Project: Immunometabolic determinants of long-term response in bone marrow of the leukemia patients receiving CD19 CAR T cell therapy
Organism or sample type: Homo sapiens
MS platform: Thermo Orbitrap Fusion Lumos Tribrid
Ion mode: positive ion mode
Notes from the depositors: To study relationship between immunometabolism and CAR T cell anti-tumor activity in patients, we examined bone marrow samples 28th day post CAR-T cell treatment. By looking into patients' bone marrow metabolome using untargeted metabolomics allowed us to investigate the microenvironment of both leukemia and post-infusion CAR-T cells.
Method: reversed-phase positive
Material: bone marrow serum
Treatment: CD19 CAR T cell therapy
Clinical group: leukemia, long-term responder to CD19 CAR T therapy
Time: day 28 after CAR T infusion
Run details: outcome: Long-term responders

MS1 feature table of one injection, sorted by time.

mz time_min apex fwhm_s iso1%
144.0807 5.76 2.3e7 3 9
118.0650 5.76 1.9e7 3 5
159.0916 5.76 1.5e7 3 10
170.0599 5.76 9.3e6 3 13
132.0807 5.76 9.3e6 3 8
130.0650 5.76 5.8e6 3 11
185.1286 5.80 8.3e6 3 9
172.1333 5.89 4.2e8 2 10
154.1227 5.89 6.4e7 2 10
137.0961 5.89 7.4e6 2 10
190.9931 5.96 5.5e6 128 -
709.9349 6.02 6.4e6 3 -
828.0892 6.02 5.9e6 3 -
710.0779 6.02 5.8e6 2 -
453.2458 6.05 5.1e7 2 50
114.0913 6.13 1.1e7 3 5
130.1590 6.16 8.1e6 7 9
246.1700 6.19 6.7e6 2 14
291.1454 6.22 1.0e7 2 13
362.1512 6.28 2.1e8 3 20
318.1613 6.28 6.7e6 4 17
539.2697 6.29 1.1e7 3 61
603.7911 6.33 1.1e8 2 64
675.8173 6.34 2.1e7 2 70
632.3016 6.34 1.3e7 3 64
510.7589 6.35 4.7e7 2 54
733.3308 6.41 7.0e7 2 77
236.1783 6.41 1.5e7 4 -
235.1809 6.42 2.4e9 2 15
265.1183 6.44 1.1e7 3 16
319.1653 6.50 8.7e6 2 18
808.8327 6.51 2.4e7 3 79
840.7592 6.52 7.9e6 2 123
702.5114 6.59 7.4e6 2 -
702.3445 6.59 6.2e6 2 122
313.1549 6.68 2.1e7 2 19
264.1595 6.69 9.7e6 11 -
240.1807 6.70 7.2e6 2 9
260.1857 6.76 2.8e7 2 14
761.3823 6.89 1.4e7 3 41
663.2678 7.04 5.8e6 2 66
226.0789 7.10 1.5e8 3 11
698.7864 7.11 5.9e7 2 72
1396.5625 7.11 7.4e6 2 72
717.7596 7.11 5.5e6 2 79
645.5639 7.16 1.4e7 2 39
645.3133 7.16 1.0e7 2 93
860.0809 7.16 7.1e6 2 139
286.2014 7.16 2.9e7 3 16
619.7518 7.22 2.6e7 3 70
1238.4946 7.22 9.7e6 3 66
254.0597 7.25 1.6e8 2 10
276.0414 7.25 2.7e7 2 9
186.2217 7.26 6.9e7 3 13
808.0482 7.33 9.9e6 2 150
202.2165 7.34 8.9e6 3 -
296.0703 7.39 2.6e7 2 11
163.1329 7.39 5.7e6 3 -
176.0707 7.41 9.1e6 3 -
130.0651 7.41 5.9e6 3 -
836.0218 7.45 1.2e7 3 -
882.4666 7.46 1.5e7 2 -
882.3551 7.46 1.4e7 2 -
882.2994 7.46 1.4e7 3 -
882.4109 7.46 1.3e7 3 -
835.9161 7.46 1.2e7 3 -
934.1408 7.46 1.2e7 2 -
794.3708 7.46 1.2e7 2 -
934.2580 7.46 1.2e7 3 -
934.1986 7.46 1.1e7 3 -
794.1203 7.46 1.1e7 2 -
934.4357 7.46 1.1e7 2 -
882.1880 7.46 1.1e7 3 102
882.2441 7.46 1.1e7 3 -
835.8638 7.46 1.0e7 2 -
992.7124 7.46 1.0e7 2 -
934.3762 7.46 9.8e6 2 -
836.0738 7.46 9.4e6 4 -
794.2714 7.46 8.9e6 2 -
992.6491 7.46 8.9e6 3 -
934.3167 7.46 8.7e6 3 -
836.1800 7.46 8.6e6 2 -
756.3533 7.46 8.5e6 3 -
835.9689 7.46 8.0e6 3 -
992.3981 7.46 7.7e6 3 -
835.8115 7.46 7.0e6 2 -
836.1262 7.46 6.8e6 3 -
882.5784 7.46 6.3e6 2 -
794.0704 7.46 6.3e6 3 -
756.4968 7.46 6.1e6 3 -
794.4212 7.46 5.6e6 4 -
934.5526 7.46 5.5e6 2 -
992.3341 7.46 5.5e6 2 -
794.3202 7.47 1.0e7 3 -
934.0811 7.47 9.6e6 3 -
992.5865 7.47 8.8e6 3 -
992.4618 7.47 8.0e6 3 -
794.2210 7.47 6.9e6 3 -
992.5240 7.47 6.3e6 3 -
829.8225 7.52 2.7e7 4 -
663.9594 7.52 9.6e6 4 -
664.1597 7.52 8.3e6 4 -
663.8591 7.52 8.3e6 4 42
947.7948 7.52 8.1e6 4 52
805.0600 7.52 5.9e6 4 -
829.6974 7.53 2.6e7 4 -
829.9480 7.53 2.2e7 4 -
737.6207 7.53 2.2e7 4 -
829.5721 7.53 1.9e7 4 84
948.0810 7.53 1.7e7 4 -
948.2245 7.53 1.7e7 4 -
737.5095 7.53 1.6e7 4 96
737.9546 7.53 1.4e7 3 -
947.9382 7.53 1.2e7 4 13
948.3673 7.53 1.2e7 4 -
829.4469 7.53 1.2e7 4 18
664.0597 7.53 1.1e7 4 -
737.3981 7.53 9.7e6 4 199
830.1986 7.53 8.9e6 4 -
948.5107 7.53 8.6e6 4 -
948.6538 7.53 7.3e6 4 -
664.2597 7.53 6.6e6 3 -
288.2173 7.54 5.6e7 2 14
1178.5656 7.55 8.4e7 2 3
1178.6906 7.55 8.0e7 2 -
1178.4407 7.55 6.9e7 3 73
1178.3152 7.55 5.8e7 2 125
1047.6151 7.55 4.7e7 3 6
1047.9485 7.55 3.8e7 2 -
1179.0661 7.55 3.7e7 2 -
1047.5039 7.55 3.7e7 2 161
1178.1899 7.55 3.3e7 2 54
1346.6444 7.55 2.6e7 3 14
1346.9305 7.55 2.6e7 2 -
1346.7876 7.55 2.6e7 2 -
1047.3918 7.55 2.2e7 2 262
1347.0741 7.55 2.1e7 2 -
1346.5012 7.55 1.8e7 2 34
1347.2174 7.55 1.5e7 3 -
1178.0643 7.55 1.2e7 3 -
1346.3575 7.55 1.2e7 2 90
1048.2825 7.55 1.2e7 3 -
943.0541 7.55 9.8e6 2 -
942.9540 7.55 7.9e6 2 65
1047.2810 7.55 7.2e6 2 -
943.2545 7.55 7.2e6 3 -
1096.5373 7.55 6.8e6 3 -
943.1544 7.55 6.5e6 2 -
178.2902 7.55 6.2e6 5 -
1079.9590 7.56 1.5e7 3 -
1080.2925 7.56 1.4e7 3 -
178.2876 7.56 7.4e6 4 -
1214.9525 7.57 4.6e7 2 4
1214.8271 7.57 3.7e7 3 84
1214.7014 7.57 2.6e7 3 146
1215.4537 7.57 2.2e7 2 -
1214.5767 7.57 1.8e7 2 228
1388.3732 7.57 1.4e7 2 -
1388.6608 7.57 1.4e7 2 -
1388.2289 7.57 1.2e7 2 20
1079.8478 7.57 1.0e7 4 165
1388.5157 7.57 1.0e7 2 -
1388.0863 7.57 9.7e6 2 -
1388.8018 7.57 9.6e6 2 -
1214.4508 7.57 7.1e6 2 -
1079.7362 7.57 6.0e6 2 254
972.2637 7.57 6.0e6 2 -
333.1446 7.60 5.7e6 2 -
279.1053 7.74 3.6e7 2 16
1274.4926 7.77 3.8e7 3 6
1274.3494 7.77 3.7e7 3 11
1274.6356 7.77 3.3e7 3 -
1274.2060 7.77 2.8e7 3 28
1115.3075 7.77 2.8e7 3 -
1115.1817 7.77 2.7e7 3 -
1274.7790 7.77 2.4e7 3 -
1274.9219 7.77 1.7e7 3 -
1114.9315 7.77 1.3e7 3 182
1273.9203 7.77 8.6e6 2 -
1115.8082 7.77 7.7e6 2 -
1486.7394 7.77 5.7e6 3 -
1115.0559 7.78 1.9e7 3 104
1274.0632 7.78 1.7e7 3 72
1115.6827 7.78 1.3e7 3 -
1172.8729 7.81 7.7e6 2 -
1173.0146 7.81 6.2e6 2 -
1173.1587 7.81 5.7e6 3 -
1104.3152 7.83 9.0e6 3 -
1104.0639 7.83 8.0e6 3 101
981.6145 7.83 7.7e6 4 96
1104.1890 7.83 6.9e6 4 97
1104.4410 7.83 6.6e6 6 -
400.0776 7.85 1.7e7 2 -
1109.8158 7.85 6.1e6 4 -
1109.1882 7.86 1.7e7 2 -
986.0567 7.86 1.1e7 3 -
1109.0610 7.86 1.0e7 5 125
1108.9355 7.86 7.5e6 4 197
986.3899 7.86 7.2e6 5 -
1093.3076 7.86 5.6e6 2 -
1109.3134 7.86 1.3e7 4 -
1109.6879 7.86 8.6e6 3 -
1267.9294 7.86 6.0e6 2 -
1122.3176 7.88 1.2e7 3 -
1101.5606 7.88 1.0e7 2 -
1122.1933 7.88 8.2e6 3 127
1122.8180 7.88 7.9e6 4 -
985.8322 7.88 6.3e6 3 141
1282.6467 7.88 6.0e6 3 -
1122.0660 7.88 5.8e6 3 148
997.6182 7.88 5.5e6 3 152
1102.1869 7.88 1.9e8 3 -
1102.0617 7.88 1.6e8 3 6
1101.9363 7.88 1.4e8 3 96
1102.5625 7.88 9.3e7 3 -
979.7224 7.88 8.8e7 3 94
1101.8113 7.88 8.1e7 3 201
1259.3550 7.88 7.4e7 3 15
1259.4978 7.88 6.7e7 3 -
979.6108 7.88 6.7e7 3 141
1102.6876 7.88 6.4e7 3 -
1259.6409 7.88 6.1e7 3 -
1259.7841 7.88 5.7e7 3 -
1259.2113 7.88 4.6e7 3 35
979.4993 7.88 4.3e7 3 229
1259.9271 7.88 3.5e7 3 -
1101.6855 7.88 2.9e7 3 -
1259.0689 7.88 2.9e7 3 70
965.4937 7.88 2.2e7 3 -
979.3884 7.88 1.8e7 2 -
881.8495 7.88 1.7e7 3 -
1086.5559 7.88 1.6e7 3 -
965.3824 7.88 1.5e7 3 120
881.9509 7.88 1.5e7 3 -
314.2328 7.88 1.5e7 2 -
965.9398 7.88 1.3e7 2 -
1122.4424 7.88 1.2e7 4 -
1258.9250 7.88 1.2e7 3 -
881.7503 7.88 1.2e7 3 92
1107.3134 7.88 1.1e7 3 -
1468.9124 7.88 1.0e7 3 150
1107.1872 7.88 9.3e6 3 86
1241.6335 7.88 7.9e6 3 -
1240.7739 7.88 7.7e6 3 -
984.3905 7.88 7.1e6 3 -
1000.2826 7.88 6.7e6 3 -
1107.0614 7.88 6.7e6 3 84
1468.7418 7.88 5.7e6 2 150
997.7276 7.88 5.6e6 3 -
997.8393 7.88 5.5e6 3 -
1086.0544 7.89 3.9e7 3 -
1086.3053 7.89 3.6e7 3 -
1086.1795 7.89 3.4e7 3 -
1085.9302 7.89 3.1e7 3 80
965.6053 7.89 2.2e7 3 -
1241.0605 7.89 2.0e7 3 -
1241.3476 7.89 1.7e7 3 -
965.8279 7.89 1.7e7 3 -
1241.2043 7.89 1.7e7 3 -
1085.8048 7.89 1.6e7 3 50
178.2889 7.89 1.5e7 4 -
1086.6812 7.89 1.4e7 3 -
1241.4899 7.89 1.3e7 3 -
1240.9189 7.89 1.3e7 2 -
881.6497 7.89 9.2e6 3 145
1125.3176 7.89 8.9e6 3 -
1125.1928 7.89 6.7e6 4 -
1125.0681 7.89 6.6e6 2 119
1000.5078 7.89 6.1e6 2 -
1125.4435 7.90 6.0e6 3 -
994.1710 7.90 5.8e6 3 -
1118.0652 7.90 5.7e6 3 69
1091.9882 7.95 6.0e6 4 -
1254.0633 7.96 5.5e6 3 -
1242.4248 8.05 2.5e7 4 -
966.5547 8.05 2.3e7 4 -
1242.2101 8.05 2.3e7 4 -
1023.5280 8.05 1.9e7 4 -
1023.0556 8.05 1.7e7 6 -
1337.8423 8.05 1.4e7 4 -
1448.9053 8.05 1.3e7 2 90
1337.6846 8.05 1.0e7 5 -
915.6838 8.05 1.0e7 3 -
1337.9184 8.05 8.5e6 3 -
1338.0739 8.05 8.3e6 5 -
915.8942 8.05 8.2e6 2 -
1449.0750 8.05 7.7e6 4 153
1242.7117 8.05 7.2e6 3 -
1023.6469 8.05 7.0e6 5 -
1337.4534 8.05 6.1e6 3 -
1242.9262 8.05 5.7e6 3 -
1023.7049 8.05 5.5e6 3 -
1087.1218 8.06 3.2e7 3 17
1023.3510 8.06 3.2e7 3 -
1159.5973 8.06 3.1e7 3 18
1087.2478 8.06 3.0e7 4 17
1087.1850 8.06 2.9e7 4 -
1023.1736 8.06 2.8e7 3 26
1159.5287 8.06 2.8e7 5 -
1023.2920 8.06 2.7e7 3 23
1087.0598 8.06 2.7e7 3 -
1159.4628 8.06 2.7e7 3 -
1242.3525 8.06 2.6e7 2 12
1159.3959 8.06 2.6e7 3 -
1023.4696 8.06 2.5e7 3 25
1159.7302 8.06 2.5e7 4 -
1023.4106 8.06 2.4e7 4 28
1023.2330 8.06 2.2e7 4 -
1159.7972 8.06 2.1e7 3 40
1023.1148 8.06 2.1e7 3 -
1242.2822 8.06 2.1e7 3 -
1087.3101 8.06 2.0e7 5 23
966.4421 8.06 2.0e7 3 -
1079.2445 8.06 1.7e7 2 -
1086.9345 8.06 1.7e7 3 134
1337.7624 8.06 1.7e7 2 -
1242.5673 8.06 1.5e7 4 -
1079.1812 8.06 1.5e7 2 -
178.2905 8.06 1.5e7 3 -
1023.5877 8.06 1.4e7 4 27
1233.2074 8.06 1.3e7 2 -
1159.3279 8.06 1.3e7 4 155
966.4984 8.06 1.3e7 3 -
1086.8726 8.06 1.3e7 2 210
1449.2430 8.06 1.2e7 4 -
1087.5616 8.06 1.2e7 3 53
1015.7604 8.06 1.2e7 4 19
966.3872 8.06 1.2e7 6 96
1015.5243 8.06 1.2e7 2 -
1150.9266 8.06 1.1e7 3 -
1241.9933 8.06 1.1e7 2 202
1233.0617 8.06 1.0e7 4 -
1151.2604 8.06 1.0e7 3 -
1160.0650 8.06 1.0e7 3 46
1233.3499 8.06 9.3e6 3 -
915.6306 8.06 9.0e6 3 -
1338.1506 8.06 8.9e6 2 -
1159.2624 8.06 8.7e6 4 -
1097.5646 8.06 8.2e6 3 -
1150.8580 8.06 8.1e6 4 134
1015.6414 8.06 8.1e6 3 -
1087.6233 8.06 8.1e6 3 69
1078.9331 8.06 7.6e6 6 121
1242.7824 8.06 6.6e6 4 -
1151.3946 8.06 6.5e6 4 -
1170.5994 8.06 6.2e6 3 -
1449.5772 8.06 6.1e6 3 -
1241.8462 8.06 5.8e6 4 82
1022.3475 8.06 5.7e6 5 -
1086.9963 8.07 2.4e7 3 -
966.6110 8.07 2.2e7 3 -
1079.0561 8.07 2.1e7 2 -
1151.0595 8.07 1.6e7 3 -
1079.3702 8.07 1.5e7 2 18
1159.9299 8.07 1.4e7 4 36
1015.8202 8.07 1.4e7 3 -
1242.1368 8.07 1.2e7 3 128
1151.1251 8.07 1.2e7 4 -
1150.9916 8.07 1.1e7 4 -
178.2872 8.07 1.1e7 4 -
1022.9963 8.07 9.8e6 3 -
1233.2780 8.07 9.5e6 5 -
1233.4226 8.07 7.3e6 2 -
1438.4005 8.07 7.2e6 3 -
966.7772 8.07 6.9e6 3 -
966.6658 8.07 6.6e6 4 -
1078.8679 8.07 6.4e6 3 -
959.3290 8.07 6.3e6 4 -
1159.8641 8.08 2.0e7 3 -
1015.6997 8.08 1.4e7 3 -
1079.1196 8.08 1.1e7 4 19
1087.4977 8.08 1.1e7 4 -
1079.3067 8.08 1.0e7 4 -
959.4968 8.08 9.2e6 3 -
1233.1344 8.08 9.0e6 4 -
1337.6074 8.08 7.2e6 3 -
1232.9903 8.08 6.2e6 3 110
1087.6861 8.08 5.8e6 6 -
1242.0667 8.09 1.1e7 4 -
1078.9922 8.09 7.5e6 4 82
1449.3275 8.09 6.8e6 6 -
959.3835 8.09 6.6e6 3 -
316.2484 8.12 7.0e7 3 18
226.1804 8.20 7.2e6 2 -
342.2638 8.33 1.3e7 3 22
274.2741 8.33 1.3e7 2 -
583.2549 8.51 4.6e7 2 35
583.7565 8.51 1.1e7 2 -
368.2794 8.51 1.0e7 2 21
522.3552 8.54 2.1e7 64 30
344.2794 8.57 1.8e7 3 23
512.3344 8.65 9.2e6 4 26
228.1960 8.65 1.0e7 5 16
563.1292 8.65 6.7e6 2 30
586.3585 8.66 5.6e6 3 29
357.2788 8.67 1.2e7 3 28
633.2553 8.67 1.0e7 2 35
496.3397 8.70 2.5e7 67 27
255.1775 8.72 6.5e6 49 -
370.2951 8.74 2.3e7 2 22
